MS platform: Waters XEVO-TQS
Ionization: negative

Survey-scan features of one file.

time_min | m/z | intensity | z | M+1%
8.30 | 303.259 | 2.3e6 | - | -
8.35 | 297.370 | 3.1e6 | - | -
8.39 | 173.044 | 4.5e6 | - | -
8.39 | 293.081 | 2.3e6 | - | -
8.43 | 172.916 | 4.7e6 | - | -
8.43 | 172.788 | 3.5e6 | - | -
8.48 | 154.798 | 3.5e6 | - | -
8.52 | 154.862 | 3.3e6 | - | -
8.52 | 119.073 | 2.5e6 | - | -
8.56 | 172.724 | 3.3e6 | - | -
8.56 | 172.660 | 3.3e6 | - | -
8.61 | 232.903 | 2.9e6 | - | -
8.65 | 232.711 | 2.3e6 | - | -
8.70 | 94.616 | 4.4e6 | - | -
8.70 | 303.964 | 2.6e6 | - | -
8.74 | 303.323 | 2.5e6 | - | -
8.74 | 194.940 | 2.2e6 | - | -
8.87 | 94.872 | 5.7e6 | - | -
8.87 | 172.532 | 3.6e6 | - | -
8.87 | 172.596 | 3.6e6 | - | -
8.87 | 172.404 | 2.4e6 | - | -
8.96 | 155.054 | 2.8e6 | - | -
8.96 | 154.670 | 2.3e6 | - | -
9.05 | 212.929 | 4.2e6 | - | -
9.05 | 303.195 | 2.7e6 | - | -
9.05 | 295.065 | 2.2e6 | - | -
9.09 | 197.116 | 3.4e6 | - | -
9.09 | 172.980 | 3.4e6 | - | -
9.09 | 173.172 | 2.9e6 | - | -
9.09 | 194.812 | 2.5e6 | - | -
9.09 | 194.491 | 2.3e6 | - | -
9.14 | 154.606 | 2.8e6 | - | -
9.14 | 154.990 | 2.3e6 | - | -
9.18 | 95.128 | 4.7e6 | - | -
9.18 | 172.852 | 3.7e6 | - | -
9.22 | 95.000 | 4.8e6 | - | -
9.22 | 95.192 | 4.7e6 | - | -
9.22 | 94.680 | 4.5e6 | - | -
9.22 | 173.108 | 2.8e6 | - | -
9.27 | 294.361 | 3.1e6 | - | -
